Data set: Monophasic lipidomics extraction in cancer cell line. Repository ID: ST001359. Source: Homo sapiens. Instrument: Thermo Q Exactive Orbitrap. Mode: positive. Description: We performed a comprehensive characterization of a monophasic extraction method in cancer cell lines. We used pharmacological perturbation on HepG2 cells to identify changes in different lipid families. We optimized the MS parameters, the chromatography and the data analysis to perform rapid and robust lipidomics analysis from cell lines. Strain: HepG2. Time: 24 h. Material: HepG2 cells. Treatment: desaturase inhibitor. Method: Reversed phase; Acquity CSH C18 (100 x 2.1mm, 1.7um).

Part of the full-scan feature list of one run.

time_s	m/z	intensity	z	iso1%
682	681.7246	3.2e5	1	47
682	335.9926	2.0e5	-	-
683	822.6804	4.9e5	1	48
683	354.8672	3.3e5	-	-
683	373.9120	3.2e5	-	-
683	666.6395	2.8e5	-	-
683	392.9430	3.8e5	-	-
683	395.8940	2.3e5	-	-
683	727.5658	2.0e5	1	47
684	828.6482	2.1e5	1	49
684	692.6660	1.0e6	1	46
684	790.5700	7.9e5	1	44
684	721.7183	5.1e5	1	51
684	779.7609	5.1e5	1	55
684	686.5853	4.8e5	1	43
684	765.7446	4.2e5	1	47
684	910.5292	3.8e5	1	41
684	998.7484	3.7e5	1	65
684	719.7387	3.0e5	1	36
684	726.6611	2.7e5	-	-
684	763.7648	2.6e5	1	48
684	888.5465	2.4e5	1	42
684	612.6094	2.0e5	1	51
684	1002.4898	2.0e5	1	50
684	1008.5068	1.9e5	1	52
685	976.7667	6.3e5	1	64
685	654.6394	4.1e5	1	42
685	838.7145	4.0e5	1	53
685	761.6871	3.0e5	1	54
685	692.6201	2.7e5	-	-
685	707.7041	2.6e5	1	40
685	860.6959	2.2e5	1	58
686	843.7320	6.3e5	1	56
686	706.6831	2.3e5	-	-
686	707.7395	3.8e5	1	50
686	656.5828	3.2e5	-	-
686	949.6753	2.0e5	1	64
687	829.7162	4.5e6	1	51
687	693.7231	8.8e5	1	46
687	851.6977	2.8e5	1	40
687	303.2257	2.4e5	-	-
687	862.5311	2.3e5	1	46
687	764.5528	6.6e5	1	37
687	660.5699	4.6e5	1	44
687	802.6330	4.5e5	1	63
687	681.6905	3.5e5	1	61
687	736.6780	2.2e5	1	35
688	666.6512	1.3e6	1	44
688	695.7030	6.1e5	1	52
688	753.7447	5.5e5	1	51
688	852.6483	5.4e5	1	59
688	680.6672	3.6e5	1	25
688	884.5128	3.4e5	1	44
688	976.4731	2.1e5	1	47
688	739.7289	4.9e5	1	56
688	586.5926	3.4e5	1	44
688	367.3361	3.2e5	-	-
688	593.5521	2.0e5	1	37
688	858.6948	1.9e5	1	51
689	954.6371	8.7e5	1	56
689	628.5869	5.0e5	1	34
689	850.6529	4.6e5	1	57
689	899.8028	4.3e5	1	60
689	735.6750	4.0e5	-	-
689	1074.5964	3.3e5	1	58
689	1172.5761	2.1e5	1	54
689	794.6869	2.5e6	1	51
689	839.6970	5.4e5	1	56
689	622.6565	2.5e5	1	44
689	634.6140	1.9e5	1	42
690	937.6755	3.6e5	1	51
690	633.5432	3.1e5	1	45
690	652.6245	3.0e5	1	43
690	674.6455	3.0e5	1	50
690	913.8185	2.1e5	1	67
690	842.7080	2.1e5	1	35
691	684.6512	2.4e5	1	46
692	854.7007	4.7e5	1	51
693	630.6196	3.8e6	1	46
693	735.7355	3.0e6	1	55
693	749.7510	1.7e6	1	53
693	670.6121	1.2e6	1	48
693	474.8266	8.1e5	-	-
693	278.8815	2.0e5	-	-
694	852.6917	4.9e5	1	56
694	828.6868	4.1e5	-	-
695	830.7195	1.5e6	1	37
695	824.6924	3.0e5	1	55
695	452.8447	6.8e5	-	-
695	594.7862	4.8e5	-	-
695	635.5056	2.1e5	-	-
696	302.1449	3.5e5	-	-
696	906.2615	7.9e5	-	-
696	907.2623	7.3e5	1	85
696	593.5521	2.3e5	1	39
697	633.5446	6.1e5	1	44
697	628.5891	4.4e5	1	38
697	654.6047	3.7e5	1	43
697	659.5602	3.3e5	1	44
697	696.6306	3.3e5	1	56
697	766.7095	2.2e5	1	50
698	662.6458	3.9e6	1	48
698	644.6355	1.1e6	1	43
698	804.6854	8.0e5	1	51
698	792.8294	1.5e6	1	60
698	705.7244	1.0e6	1	52
698	806.8452	9.6e5	1	55
698	763.7667	4.9e5	1	50
698	656.5841	4.3e5	1	47
698	684.6282	3.9e5	1	44
698	726.6618	3.4e5	1	50
698	810.6384	3.2e5	1	55
698	722.6459	3.1e5	1	57
699	367.3365	2.6e6	1	30
699	572.8041	5.0e5	-	-
700	262.9073	1.6e6	-	-
700	720.7624	3.1e5	-	-
700	737.7504	3.5e6	1	53
700	672.6271	2.0e6	1	48
700	751.7657	1.6e6	1	53
700	524.4596	1.1e6	1	41
700	632.6308	3.9e5	1	50
700	682.5988	3.5e5	1	53
700	523.4521	3.3e5	-	-
700	694.6827	2.5e5	1	46
700	792.5855	2.1e5	1	48
701	636.6300	4.1e6	1	46
701	269.2267	1.7e6	1	22
701	618.6196	1.2e6	1	49
701	723.7346	1.0e6	1	49
701	830.6995	7.1e5	1	43
701	658.6111	4.0e5	1	45
701	752.6748	2.7e5	1	52
702	550.4753	1.3e6	1	50
702	826.7138	4.7e5	1	51
702	549.4678	3.7e5	-	-
702	848.6957	2.3e5	1	57
702	714.6440	2.5e5	-	-
703	646.6117	2.5e6	1	46
703	714.7455	3.9e5	-	-
703	831.7332	3.6e5	1	59
703	668.6671	3.2e5	1	50
703	766.5715	3.1e5	1	45
703	711.7348	3.8e6	1	50
703	814.7144	2.3e6	1	51
703	725.7502	1.9e6	1	49
703	836.6960	1.2e6	1	51
703	606.6155	4.8e5	1	44
703	932.6823	2.4e5	-	-
703	843.7342	2.1e5	1	54
704	630.5505	5.1e5	1	45
704	700.6285	6.9e5	1	47
704	812.7247	3.3e5	-	-
704	796.7567	2.4e5	-	-
704	910.6996	2.2e5	-	-
705	692.7627	3.8e5	-	-
706	662.6461	4.1e6	1	48
706	644.6350	1.1e6	1	50
706	749.7509	1.0e6	1	52
706	600.8034	9.8e5	-	-
706	763.7666	5.9e5	1	59
706	684.6281	4.0e5	1	44
706	676.6617	3.7e5	1	46
706	398.8407	3.4e5	-	-
706	818.7394	2.8e5	-	-
706	414.9251	2.7e5	-	-
706	916.7156	2.2e5	-	-
706	301.1414	2.0e6	-	-
706	413.2668	5.6e5	-	-
706	698.7800	3.6e5	-	-
706	800.6910	2.5e5	1	53
707	668.6563	1.5e6	1	47
707	480.8441	6.1e5	-	-
707	360.8844	4.7e5	-	-
707	670.7806	3.6e5	-	-
707	790.7397	2.8e5	-	-
707	578.8219	2.6e5	-	-
707	458.8619	2.1e5	-	-
708	382.8663	2.3e6	-	-
708	496.8074	5.7e5	-	-
708	616.7698	4.7e5	-	-
708	742.7440	3.5e5	-	-
708	376.8489	2.5e5	-	-
708	856.6831	2.0e5	-	-
708	723.7352	5.6e6	1	52
708	737.7508	3.4e6	1	49
708	658.6118	2.9e6	1	44
708	814.6721	2.0e6	1	59
708	502.8258	8.7e5	-	-
708	622.7850	6.1e5	-	-
708	826.7145	5.2e5	1	59
708	883.7416	5.0e5	1	58
708	872.7116	4.4e5	1	55
708	848.6978	3.1e5	1	46
708	680.6677	2.8e5	1	40
708	796.6375	2.8e5	1	77
708	778.5680	2.7e5	1	48
708	834.7072	2.6e5	-	-
708	882.7349	2.5e5	-	-
708	819.6276	2.5e5	1	68
